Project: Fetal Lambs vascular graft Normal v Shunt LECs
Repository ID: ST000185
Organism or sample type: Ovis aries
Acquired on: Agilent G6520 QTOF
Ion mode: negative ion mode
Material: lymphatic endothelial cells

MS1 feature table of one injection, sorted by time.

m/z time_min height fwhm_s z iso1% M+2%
177.067 24.89 6.3e2 8 - - -
138.037 24.89 5.0e2 7 - - -
490.855 24.91 1.1e3 8 - - -
198.977 24.91 9.1e2 7 - - -
311.937 24.91 6.3e2 7 - - -
96.985 24.91 5.6e2 12 - - -
622.891 24.91 5.2e2 8 - - -
501.897 24.91 5.1e2 8 - - -
500.862 24.99 1.3e3 12 - - -
638.812 24.99 1.2e3 12 - - -
98.959 24.99 9.7e2 12 - - -
439.896 24.99 7.3e2 7 - - -
734.803 24.99 5.2e2 7 - - -
234.934 25.02 1.6e3 12 - - -
440.893 25.02 1.4e3 12 - - -
517.872 25.02 1.2e3 12 - - -
455.855 25.02 1.1e3 12 - - -
171.149 25.02 1.1e3 9 - - -
115.084 25.02 9.9e2 16 - - -
519.872 25.02 9.4e2 12 - - -
233.057 25.02 8.1e2 9 - - -
682.819 25.02 7.8e2 12 - - -
399.882 25.02 6.9e2 12 - - -
192.915 25.02 5.8e2 9 - - -
554.843 25.02 5.7e2 9 - - -
537.835 25.02 5.3e2 8 - - -
274.896 25.04 2.0e3 8 - - -
594.802 25.04 1.7e3 12 - - -
198.964 25.04 1.1e3 12 - - -
134.978 25.04 9.6e2 12 - - -
122.040 25.04 7.8e2 12 - - -
380.921 25.04 6.7e2 7 - - -
77.046 25.04 6.5e2 12 - - -
637.813 25.04 6.0e2 12 - - -
166.034 25.04 5.3e2 7 - - -
141.025 25.04 4.7e2 12 - - -
166.048 25.07 5.5e2 8 - - -
143.117 25.09 1.4e3 12 - - -
129.101 25.09 1.1e3 9 - - -
353.874 25.09 8.6e2 9 - - -
760.800 25.09 5.5e2 12 - - -
96.977 25.09 4.0e2 9 - - -
407.301 25.09 4.0e2 11 - - -
552.843 25.12 2.0e3 12 - - -
533.835 25.12 1.5e3 12 - - -
354.973 25.12 1.4e3 9 - - -
257.938 25.12 1.4e3 12 - - -
318.904 25.12 9.6e2 12 - - -
520.872 25.12 6.5e2 11 - - -
640.808 25.12 5.5e2 12 - - -
432.952 25.12 4.8e2 12 - - -
477.908 25.19 1.0e3 10 - - -
116.089 25.19 8.0e2 16 - - -
339.033 25.19 5.2e2 8 - - -
191.046 25.19 4.8e2 7 - - -
698.856 25.19 4.0e2 9 - - -
119.036 25.21 1.0e3 19 - - -
499.917 25.21 5.6e2 9 - - -
130.112 25.21 4.8e2 8 - - -
176.999 25.22 9.0e2 6 - - -
294.934 25.26 1.3e3 10 - - -
199.030 25.26 1.1e3 10 - - -
380.952 25.26 7.6e2 10 - - -
491.869 25.26 5.0e2 7 - - -
432.993 25.26 4.7e2 10 - - -
399.919 25.27 1.1e3 8 - - -
657.872 25.27 7.6e2 7 - - -
734.871 25.27 5.6e2 10 - - -
96.985 25.27 5.4e2 13 - - -
77.052 25.27 5.2e2 19 - - -
129.112 25.31 1.2e3 12 - - -
260.955 25.31 7.1e2 6 - - -
132.954 25.31 6.6e2 6 - - -
672.848 25.31 6.3e2 8 - - -
138.037 25.31 4.6e2 7 - - -
122.050 25.32 6.6e2 8 - - -
174.082 25.32 6.5e2 9 - - -
98.967 25.36 1.0e3 7 - - -
77.047 25.39 4.7e2 11 - - -
77.052 25.46 7.3e2 6 - - -
657.843 25.52 6.9e2 11 - - -
129.112 25.56 1.1e3 9 - - -
478.887 25.56 5.3e2 16 - - -
132.951 25.56 4.3e2 7 - - -
520.903 25.57 7.0e2 5 - - -
285.125 25.57 5.0e2 10 - - -
115.091 25.61 7.3e2 11 - - -
199.194 25.61 6.2e2 5 - - -
690.847 25.61 4.3e2 9 - - -
198.977 25.62 8.4e2 10 - - -
122.048 25.62 5.7e2 11 - - -
116.092 25.64 6.0e2 12 - - -
683.881 25.64 4.1e2 10 - - -
638.871 25.66 1.2e3 12 - - -
198.982 25.66 9.4e2 15 - - -
306.121 25.66 5.9e2 12 - - -
593.861 25.66 4.8e2 9 - - -
176.997 25.67 1.0e3 11 - - -
274.918 25.69 1.9e3 10 - - -
293.933 25.69 1.8e3 10 - - -
294.932 25.69 1.4e3 14 - - -
413.906 25.69 1.0e3 6 - - -
233.081 25.69 9.5e2 9 - - -
210.948 25.69 8.0e2 8 - - -
132.956 25.69 5.6e2 10 - - -
759.872 25.69 4.8e2 9 - - -
141.036 25.69 4.2e2 9 - - -
457.890 25.70 1.8e3 9 - - -
138.958 25.70 1.3e3 20 - - -
517.912 25.70 1.2e3 14 - - -
439.932 25.70 8.9e2 14 - - -
371.918 25.70 7.5e2 10 - - -
260.954 25.70 7.2e2 17 - - -
208.101 25.70 6.3e2 10 - - -
122.986 25.70 6.2e2 15 - - -
313.027 25.70 4.6e2 14 - - -
312.935 25.72 7.3e2 6 - - -
458.890 25.74 1.3e3 12 - - -
501.905 25.74 7.1e2 11 - - -
372.919 25.74 6.7e2 10 - - -
614.863 25.74 5.7e2 10 - - -
681.876 25.74 4.3e2 7 - - -
594.854 25.75 1.7e3 7 - - -
577.889 25.75 1.4e3 11 - - -
656.874 25.75 1.4e3 9 1 37 -
259.955 25.75 9.3e2 11 - - -
553.887 25.75 7.9e2 9 - - -
399.917 25.75 7.8e2 8 - - -
499.908 25.75 7.2e2 21 - - -
550.835 25.75 6.9e2 8 - - -
760.863 25.75 6.1e2 13 - - -
275.921 25.75 5.4e2 12 - - -
212.965 25.75 4.8e2 10 - - -
234.952 25.79 1.7e3 11 - - -
455.893 25.79 1.0e3 6 - - -
477.900 25.79 9.8e2 11 - - -
612.866 25.79 9.8e2 14 - - -
129.109 25.79 9.3e2 10 - - -
311.939 25.79 8.6e2 10 - - -
249.006 25.79 8.6e2 7 - - -
241.247 25.79 4.3e2 7 - - -
176.953 25.80 1.4e3 9 - - -
580.887 25.80 1.3e3 12 - - -
638.863 25.80 1.2e3 11 - - -
519.913 25.80 1.0e3 6 - - -
415.927 25.80 9.8e2 8 - - -
433.353 25.80 9.2e2 14 - - -
380.952 25.80 8.5e2 9 - - -
700.873 25.80 4.5e2 9 - - -
639.864 25.82 9.5e2 13 - - -
227.232 25.82 8.4e2 12 - - -
595.863 25.82 7.0e2 6 - - -
735.862 25.82 4.7e2 8 - - -
655.867 25.85 6.9e2 20 - - -
708.858 25.85 5.1e2 21 - - -
96.985 25.85 5.1e2 14 - - -
254.939 25.87 9.6e2 11 - - -
199.197 25.87 6.4e2 12 - - -
613.864 25.87 5.8e2 14 - - -
116.088 25.89 7.8e2 8 - - -
433.339 25.97 8.6e2 6 - - -
339.931 25.97 7.3e2 7 - - -
630.859 25.97 5.6e2 8 - - -
458.882 26.00 1.1e3 5 - - -
371.909 26.00 7.4e2 7 - - -
734.843 26.00 5.2e2 8 - - -
690.834 26.00 4.1e2 6 - - -
358.922 26.02 1.3e3 5 - - -
138.955 26.02 1.3e3 8 - - -
490.854 26.02 1.2e3 6 - - -
98.967 26.02 8.1e2 6 - - -
520.904 26.02 7.0e2 6 - - -
166.047 26.02 6.4e2 6 - - -
77.052 26.02 5.2e2 4 - - -
614.855 26.02 4.9e2 5 - - -
275.911 26.02 4.7e2 6 - - -
430.882 26.04 1.6e3 6 - - -
283.298 26.04 1.4e3 4 - - -
654.810 26.04 4.7e2 9 - - -
129.109 26.05 1.4e3 6 - - -
612.854 26.05 9.6e2 6 - - -
637.859 26.05 5.8e2 4 - - -
418.916 26.05 5.0e2 5 - - -
138.958 26.17 1.1e3 12 - - -
537.876 26.17 7.2e2 10 - - -
77.051 26.17 5.5e2 10 - - -
122.050 26.19 5.8e2 7 - - -
208.962 26.19 4.8e2 7 - - -
614.858 26.19 4.6e2 5 - - -
166.047 26.20 6.0e2 5 - - -
253.054 26.20 5.5e2 10 - - -
657.871 26.22 7.0e2 6 - - -
122.984 26.22 6.4e2 12 - - -
622.904 26.22 4.7e2 10 - - -
143.130 26.25 1.4e3 12 - - -
214.944 26.25 1.0e3 8 - - -
233.079 26.25 9.3e2 12 - - -
260.956 26.25 8.1e2 12 - - -
286.950 26.25 7.0e2 8 - - -
553.891 26.25 6.9e2 10 - - -
158.146 26.25 4.9e2 6 - - -
199.183 26.29 6.1e2 8 - - -
96.978 26.29 5.7e2 9 - - -
500.905 26.30 1.4e3 12 - - -
295.929 26.30 4.0e2 8 - - -
116.081 26.32 6.7e2 8 - - -
175.980 26.40 4.7e2 17 - - -
400.914 26.42 5.0e2 8 - - -
760.862 26.44 7.7e2 5 1 64 -
132.953 26.44 5.1e2 7 - - -
284.308 26.44 4.7e2 8 - - -
198.935 26.44 4.1e2 5 - - -
656.878 26.45 1.3e3 5 - - -
416.927 26.45 1.0e3 9 - - -
227.233 26.45 7.7e2 6 - - -
630.875 26.45 7.5e2 13 - - -
734.857 26.45 6.9e2 16 - - -
313.026 26.45 6.3e2 9 - - -
355.006 26.47 1.6e3 8 - - -
198.983 26.47 1.2e3 4 - - -
655.874 26.47 8.5e2 17 - - -
256.271 26.47 7.4e2 11 - - -
637.868 26.47 6.7e2 10 - - -
122.985 26.47 6.4e2 40 - - -
432.987 26.47 6.2e2 4 - - -
254.991 26.49 1.2e3 4 - - -
553.892 26.49 8.9e2 9 - - -
210.947 26.49 7.7e2 5 - - -
176.956 26.50 1.5e3 10 - - -
499.902 26.50 8.1e2 15 - - -
733.853 26.50 5.6e2 19 - - -
270.915 26.50 5.3e2 19 - - -
416.320 26.50 4.6e2 8 - - -
436.910 26.50 4.2e2 8 - - -
594.850 26.52 1.7e3 9 - - -
458.886 26.52 1.5e3 31 1 39 -
137.956 26.52 1.4e3 55 - - -
254.937 26.52 1.3e3 5 - - -
122.050 26.52 9.3e2 16 - - -
520.916 26.52 8.9e2 13 - - -
253.053 26.52 6.5e2 14 - - -
272.922 26.52 6.1e2 12 - - -
478.898 26.52 6.1e2 7 - - -
275.918 26.52 5.7e2 10 - - -
500.903 26.54 1.6e3 10 - - -
455.896 26.54 1.2e3 8 - - -
214.945 26.54 1.1e3 11 - - -
96.984 26.54 9.3e2 23 - - -
760.854 26.54 6.3e2 15 - - -
551.886 26.54 5.2e2 5 - - -
812.845 26.54 4.7e2 14 - - -
440.931 26.55 2.1e3 14 - - -
138.957 26.55 1.3e3 36 - - -
249.007 26.55 1.1e3 8 - - -
596.880 26.55 1.0e3 17 - - -
166.050 26.55 8.1e2 7 - - -
550.839 26.55 8.1e2 22 - - -
672.838 26.55 7.3e2 15 - - -
657.875 26.55 6.6e2 12 - - -
622.903 26.55 4.9e2 8 - - -
681.871 26.55 4.8e2 15 - - -
457.892 26.57 1.9e3 19 - - -
415.925 26.57 1.3e3 21 - - -
198.978 26.57 1.2e3 12 - - -
354.901 26.57 1.1e3 18 - - -
537.873 26.57 7.0e2 11 - - -
658.876 26.57 6.4e2 10 - - -
516.871 26.57 5.3e2 5 - - -
559.885 26.57 4.9e2 8 - - -
716.849 26.57 4.9e2 21 - - -
354.999 26.59 1.8e3 29 - - -
358.924 26.59 1.2e3 14 - - -
312.938 26.59 9.0e2 12 - - -
193.080 26.59 6.3e2 8 - - -
700.873 26.59 5.2e2 15 - - -
442.922 26.59 5.2e2 14 - - -
286.944 26.60 9.2e2 6 - - -
637.855 26.60 6.6e2 12 - - -
492.863 26.60 6.0e2 12 - - -
597.881 26.60 5.2e2 16 - - -
357.930 26.60 5.1e2 11 - - -
192.097 26.60 5.0e2 20 - - -
490.869 26.62 1.5e3 14 - - -
595.855 26.62 1.0e3 17 - - -
177.007 26.62 7.3e2 7 - - -
435.022 26.62 5.4e2 16 - - -
554.885 26.64 8.0e2 19 - - -
537.883 26.64 7.9e2 7 - - -
132.956 26.64 5.4e2 30 - - -
581.888 26.64 4.7e2 23 - - -
455.896 26.65 1.3e3 18 - - -
477.907 26.65 1.1e3 8 - - -
134.992 26.65 1.0e3 34 - - -
129.074 26.65 5.1e2 24 - - -
364.942 26.65 4.5e2 6 - - -
759.869 26.65 4.0e2 7 - - -
500.899 26.67 1.7e3 18 - - -
257.959 26.67 1.6e3 30 - - -
353.901 26.67 1.2e3 13 - - -
380.950 26.67 1.1e3 7 - - -
613.861 26.67 6.6e2 27 - - -
210.952 26.67 6.4e2 7 - - -
171.125 26.67 5.1e2 10 - - -
628.812 26.67 4.2e2 12 - - -
234.953 26.69 2.1e3 23 - - -
457.885 26.69 2.0e3 7 - - -
98.966 26.69 9.9e2 16 - - -
520.908 26.69 8.2e2 14 - - -
174.081 26.69 8.0e2 23 - - -
672.827 26.69 6.8e2 7 - - -
158.146 26.69 6.1e2 10 - - -
478.894 26.69 4.8e2 6 - - -
176.953 26.70 1.5e3 6 - - -
577.885 26.70 1.2e3 6 - - -
155.082 26.70 9.3e2 50 - - -
253.059 26.70 7.9e2 10 - - -
116.088 26.70 7.7e2 24 - - -
306.121 26.70 5.4e2 8 - - -
536.870 26.72 2.2e3 23 - - -
594.847 26.72 2.0e3 12 - - -
533.876 26.72 1.9e3 23 - - -
318.928 26.72 1.7e3 17 - - -
612.856 26.72 1.3e3 12 - - -
517.914 26.72 1.3e3 13 - - -
285.084 26.72 1.1e3 20 - - -
199.196 26.72 9.4e2 14 - - -
432.986 26.72 8.3e2 20 - - -
434.350 26.72 8.3e2 7 - - -
272.921 26.72 7.3e2 15 - - -
339.942 26.72 7.1e2 24 - - -
502.902 26.72 6.9e2 22 - - -
734.848 26.72 6.4e2 9 - - -
491.863 26.72 6.2e2 21 - - -
640.859 26.72 4.7e2 19 - - -
198.933 26.72 4.4e2 8 - - -
374.905 26.72 4.3e2 12 - - -
726.866 26.72 4.1e2 9 - - -
294.928 26.74 2.2e3 22 - - -
416.928 26.74 1.0e3 17 - - -
516.864 26.74 8.8e2 13 - - -
501.902 26.74 8.1e2 23 - - -
439.934 26.74 7.9e2 16 - - -
432.887 26.74 7.6e2 28 - - -
77.053 26.74 7.0e2 29 - - -
560.875 26.74 6.9e2 10 - - -
192.928 26.74 6.5e2 12 - - -
639.862 26.74 6.0e2 16 - - -
622.906 26.74 5.5e2 10 - - -
690.848 26.74 4.1e2 16 - - -
233.955 26.77 2.3e3 23 - - -
552.884 26.77 1.9e3 15 1 38 -
358.929 26.77 1.3e3 36 - - -
399.916 26.77 8.6e2 6 - - -
459.888 26.77 4.6e2 10 - - -
353.905 26.79 1.3e3 11 - - -
233.076 26.79 8.6e2 10 - - -
447.337 26.82 1.1e3 9 - - -
612.867 26.82 1.1e3 15 - - -
431.890 26.82 7.3e2 31 - - -
492.868 26.82 5.8e2 13 - - -
423.331 26.82 4.8e2 15 - - -
536.877 26.84 1.9e3 6 - - -
416.326 26.84 1.3e3 6 - - -
607.455 26.84 1.1e3 13 - - -
459.372 26.84 1.1e3 15 - - -
432.894 26.84 5.2e2 4 - - -
442.930 26.84 5.1e2 7 - - -
404.289 26.84 4.9e2 7 - - -
408.341 26.84 4.9e2 6 - - -
445.351 26.84 4.8e2 13 - - -
340.943 26.84 4.7e2 9 - - -
281.022 26.85 1.9e3 9 - - -
533.884 26.85 1.2e3 6 - - -
354.904 26.85 1.2e3 13 - - -
256.272 26.85 1.1e3 11 - - -
208.099 26.85 1.0e3 28 - - -
371.915 26.85 1.0e3 23 - - -
254.943 26.85 7.7e2 6 - - -
117.016 26.85 6.7e2 19 - - -
418.309 26.85 4.5e2 11 - - -
284.309 26.85 4.1e2 6 - - -
233.958 26.87 2.1e3 6 - - -
490.865 26.87 1.6e3 12 - - -
214.944 26.87 1.5e3 13 - - -
275.256 26.87 1.2e3 13 - - -
196.931 26.87 1.1e3 10 - - -
174.084 26.87 1.0e3 37 - - -
227.233 26.87 8.2e2 19 - - -
591.410 26.87 7.3e2 12 - - -
213.218 26.87 7.1e2 12 - - -
582.439 26.87 6.4e2 17 - - -
476.396 26.87 6.2e2 13 - - -
596.873 26.87 6.2e2 8 - - -
275.921 26.87 5.8e2 4 - - -
209.100 26.87 4.4e2 9 - - -
435.026 26.87 4.1e2 8 - - -
177.066 26.89 9.0e2 17 - - -
253.053 26.89 6.5e2 29 - - -
231.015 26.89 6.5e2 9 - - -
463.349 26.89 5.0e2 10 - - -
